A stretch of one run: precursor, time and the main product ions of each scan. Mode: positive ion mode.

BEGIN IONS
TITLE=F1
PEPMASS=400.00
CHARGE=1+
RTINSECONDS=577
139.075 27
147.081 7
151.075 9
161.060 6
162.068 5
167.070 31
177.055 8
179.070 31
189.091 22
191.070 27
192.078 99
193.084 20
195.081 16
198.068 8
203.070 50
204.074 7
213.091 100
214.094 16
241.086 17
367.155 8
395.149 54
396.152 13
END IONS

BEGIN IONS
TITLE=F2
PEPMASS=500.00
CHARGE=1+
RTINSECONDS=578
57.071 12
74.097 100
75.100 4
80.948 3
90.977 20
191.070 4
192.078 9
395.149 3
417.131 10
END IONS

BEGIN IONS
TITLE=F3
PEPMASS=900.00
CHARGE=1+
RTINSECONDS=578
64.978 12
74.097 8
80.948 8
90.977 44
105.034 5
158.964 11
159.999 5
184.889 8
191.071 10
192.078 100
193.082 13
226.951 11
394.140 15
395.143 6
417.131 39
418.134 10
451.084 11
466.073 5
480.044 5
494.068 6
495.075 8
741.359 8
END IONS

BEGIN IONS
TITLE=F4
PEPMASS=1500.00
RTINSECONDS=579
62.983 9
64.978 26
80.948 12
82.945 5
90.977 100
95.049 4
129.988 4
140.068 5
158.964 47
159.998 42
184.889 7
192.077 4
200.952 5
216.923 4
226.952 50
323.160 6
417.131 46
418.134 10
585.222 5
586.224 4
741.351 7
769.388 4
END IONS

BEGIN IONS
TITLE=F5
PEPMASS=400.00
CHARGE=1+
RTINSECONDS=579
74.097 16
90.977 6
139.075 28
147.080 7
151.075 8
167.070 31
177.054 7
179.070 28
189.091 20
191.070 24
192.078 100
193.084 20
195.081 16
198.068 7
203.070 47
204.074 7
213.091 100
214.094 15
241.086 18
367.154 8
395.149 55
396.152 13
END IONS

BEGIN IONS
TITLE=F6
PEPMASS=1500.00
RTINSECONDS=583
62.982 9
64.978 29
80.948 19
82.945 6
90.977 100
95.086 8
106.951 7
140.068 6
151.075 6
158.964 58
159.998 47
169.023 9
184.889 9
200.953 7
226.952 68
276.941 11
278.939 6
308.090 5
327.156 12
358.943 5
361.175 6
417.131 7
END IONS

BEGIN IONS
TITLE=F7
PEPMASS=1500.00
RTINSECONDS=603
62.982 9
64.978 22
80.948 5
90.977 100
106.951 6
114.056 5
121.065 5
129.988 5
151.076 5
158.964 61
159.998 25
184.889 8
200.953 9
216.923 5
226.952 82
252.876 6
320.864 5
362.926 9
415.115 10
430.915 5
715.393 6
718.288 10
END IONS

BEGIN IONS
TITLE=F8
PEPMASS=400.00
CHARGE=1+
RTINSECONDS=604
74.097 5
191.070 6
293.081 13
303.065 9
318.088 21
319.095 9
329.081 5
331.059 4
333.112 83
334.116 20
346.083 11
347.091 51
348.094 12
361.107 58
362.114 74
363.081 7
363.119 15
365.139 6
378.109 10
393.133 100
394.137 25
395.140 4
END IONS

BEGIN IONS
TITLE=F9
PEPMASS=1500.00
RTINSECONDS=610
62.982 12
64.978 23
90.977 83
100.113 9
158.964 57
159.998 22
184.889 8
199.144 5
200.953 13
216.922 6
224.164 6
226.926 4
226.952 100
252.876 5
313.174 7
315.191 17
317.205 9
320.863 5
331.026 6
362.925 11
429.259 6
430.916 7
END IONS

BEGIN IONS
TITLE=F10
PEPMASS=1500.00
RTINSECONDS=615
62.982 16
64.978 18
90.977 88
100.113 9
140.068 5
142.086 5
158.964 58
159.998 19
184.889 6
199.144 6
200.952 16
224.164 6
226.952 100
242.925 5
252.876 5
265.963 4
301.174 8
315.191 18
320.863 5
359.217 10
362.925 11
430.913 13
END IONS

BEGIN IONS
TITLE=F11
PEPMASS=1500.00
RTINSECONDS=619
62.982 27
90.977 20
158.964 16
172.035 13
174.051 30
202.045 20
209.042 12
213.037 22
214.045 34
226.951 33
345.201 10
397.235 100
398.238 25
399.245 9
409.236 15
419.217 22
429.261 79
430.264 21
451.242 15
636.313 19
936.547 26
937.552 15
END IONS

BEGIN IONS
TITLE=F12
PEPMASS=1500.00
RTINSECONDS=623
62.982 28
64.978 13
90.977 54
158.964 43
159.998 12
174.050 29
200.952 13
202.045 18
213.037 20
214.045 33
226.952 82
362.925 11
397.235 100
398.238 23
399.246 10
409.237 10
419.217 19
429.261 68
430.265 21
451.244 14
636.313 19
936.546 15
END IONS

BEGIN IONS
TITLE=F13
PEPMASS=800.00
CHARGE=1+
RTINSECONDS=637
57.071 13
62.982 3
64.978 4
73.029 3
74.097 100
75.100 4
89.060 5
90.977 19
95.086 3
151.075 5
158.964 14
159.998 4
226.952 24
END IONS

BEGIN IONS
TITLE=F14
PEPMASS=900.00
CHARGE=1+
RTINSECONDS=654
57.071 15
59.050 8
64.978 4
67.055 3
69.070 4
73.047 14
74.097 100
75.100 4
81.071 5
83.086 4
87.044 3
91.058 16
95.086 4
109.102 3
167.056 8
223.064 5
225.042 5
285.009 4
299.062 8
344.977 3
355.069 4
418.998 4
END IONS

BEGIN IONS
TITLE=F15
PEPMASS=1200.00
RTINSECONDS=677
57.071 17
59.050 6
62.982 3
64.978 7
74.097 100
75.100 5
91.058 7
95.086 3
658.261 4
718.284 10
719.289 4
END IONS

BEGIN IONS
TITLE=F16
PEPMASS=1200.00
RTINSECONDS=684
57.071 9
59.050 3
62.982 5
64.978 12
74.097 49
90.977 7
91.058 7
129.988 10
158.964 4
159.999 9
226.952 6
397.329 10
441.355 5
467.371 14
468.374 4
471.238 3
479.299 3
697.389 7
715.401 100
716.404 38
717.407 9
718.283 3
END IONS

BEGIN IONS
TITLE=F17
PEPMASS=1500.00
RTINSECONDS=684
57.071 3
62.982 7
64.978 12
74.097 13
90.977 8
129.988 8
158.964 5
159.998 11
226.951 6
265.962 3
461.287 4
471.234 4
479.297 6
675.405 7
676.414 3
693.420 23
694.422 9
697.392 8
715.400 100
716.404 39
717.406 10
740.262 4
END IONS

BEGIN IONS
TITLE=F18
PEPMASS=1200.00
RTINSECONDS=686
64.978 4
74.097 12
90.977 4
129.988 3
159.998 4
226.952 4
423.344 5
467.371 6
479.299 3
697.390 7
715.400 100
716.404 40
717.406 10
END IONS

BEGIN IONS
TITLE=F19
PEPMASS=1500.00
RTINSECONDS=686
461.288 7
479.298 8
501.325 3
675.408 18
676.411 7
693.419 52
694.422 20
695.425 5
697.390 7
715.400 100
716.404 39
717.406 10
END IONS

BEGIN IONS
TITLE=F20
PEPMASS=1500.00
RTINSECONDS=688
77.044 3
461.287 15
462.290 4
479.298 11
480.301 3
501.318 5
581.381 3
675.407 34
676.411 14
677.414 3
693.417 100
694.421 40
695.424 10
715.400 10
716.403 4
END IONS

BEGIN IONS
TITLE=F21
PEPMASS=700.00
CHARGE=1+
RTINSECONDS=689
77.044 4
107.086 4
125.096 15
149.096 5
279.195 3
461.284 19
462.286 5
479.298 17
480.301 4
501.318 6
581.380 5
599.392 4
675.408 47
676.411 17
677.415 4
693.418 100
694.422 38
695.423 10
END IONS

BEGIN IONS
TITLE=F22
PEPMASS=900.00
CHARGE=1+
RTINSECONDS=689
57.071 7
59.050 4
62.982 4
64.978 6
73.047 11
74.097 20
81.070 5
91.058 9
95.086 5
223.064 6
225.043 5
299.061 8
355.069 6
495.265 7
513.282 5
535.262 5
697.395 7
715.400 100
716.403 37
717.405 11
737.383 20
738.386 7
END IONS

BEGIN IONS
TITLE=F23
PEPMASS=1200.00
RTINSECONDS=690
62.982 5
64.978 7
74.097 8
90.977 6
91.058 4
159.999 4
226.951 5
304.300 8
467.370 5
479.297 6
495.271 4
513.281 4
535.261 6
675.410 4
693.419 10
694.423 5
697.389 8
715.400 100
716.403 37
717.408 10
737.383 22
738.388 8
END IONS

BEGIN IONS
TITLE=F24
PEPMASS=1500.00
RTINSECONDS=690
77.044 3
461.287 14
462.290 4
479.298 14
480.301 3
501.322 6
675.408 33
676.411 12
677.414 3
693.418 96
694.421 38
695.424 10
697.390 8
698.391 3
715.399 100
716.403 40
717.406 10
END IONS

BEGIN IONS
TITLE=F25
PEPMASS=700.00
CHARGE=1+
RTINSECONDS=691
107.086 3
125.096 9
149.096 4
443.270 3
461.285 21
462.289 6
479.298 21
480.301 5
501.319 9
581.381 5
599.391 5
657.398 3
675.408 44
676.411 19
677.414 4
693.418 100
694.422 38
695.424 10
END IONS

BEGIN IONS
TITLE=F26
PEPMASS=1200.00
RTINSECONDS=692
57.071 12
59.050 5
62.982 15
64.978 40
74.097 60
90.977 78
91.058 13
129.988 34
135.003 8
158.964 58
159.998 28
184.889 5
197.975 8
226.952 100
265.962 26
362.926 18
429.296 15
430.913 12
697.387 7
715.400 93
716.404 38
717.405 8
END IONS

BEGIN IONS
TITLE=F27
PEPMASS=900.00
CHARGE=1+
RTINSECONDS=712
57.071 7
62.982 6
64.978 33
71.086 4
74.097 34
81.070 4
83.086 3
90.977 75
95.086 5
129.988 17
135.003 5
158.964 58
159.998 10
226.952 100
227.956 3
265.962 17
294.939 4
340.017 3
362.926 16
430.914 6
443.310 8
740.265 3
END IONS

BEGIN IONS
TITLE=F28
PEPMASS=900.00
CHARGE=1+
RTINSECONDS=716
57.071 6
62.982 7
64.978 34
74.097 31
90.977 75
95.086 4
129.988 17
135.003 6
158.964 59
159.998 10
197.975 4
200.952 3
226.952 100
227.955 4
265.962 17
294.939 3
362.926 16
430.915 8
467.103 3
541.121 4
781.188 5
782.188 4
END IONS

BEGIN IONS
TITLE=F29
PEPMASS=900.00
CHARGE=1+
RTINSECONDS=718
57.071 6
62.982 5
64.978 32
73.048 3
74.097 31
81.071 3
90.977 78
91.058 3
95.086 4
129.988 16
135.003 6
158.964 59
159.998 9
197.975 4
226.952 100
227.953 4
265.962 15
294.938 5
299.063 4
362.926 14
430.914 7
END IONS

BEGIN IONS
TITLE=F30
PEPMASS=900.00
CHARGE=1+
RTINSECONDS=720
57.071 7
62.982 5
64.978 29
74.097 29
90.977 72
95.086 4
129.988 14
135.003 4
158.964 55
159.998 8
197.975 3
226.952 100
227.955 4
265.963 14
294.939 5
362.926 16
430.914 8
END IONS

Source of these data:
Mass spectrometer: Q Exactive HF
Preparation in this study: Natural product mixture at 5 ug/mL; Q Exactive HF; acquisition modes DDA, DIA (SWATH-like) and AIF.
Dose: 5 ug/mL
Method: data-independent acquisition (DIA/SWATH), Q Exactive HF
Run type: standard
Material: mixture of natural product standards
Study: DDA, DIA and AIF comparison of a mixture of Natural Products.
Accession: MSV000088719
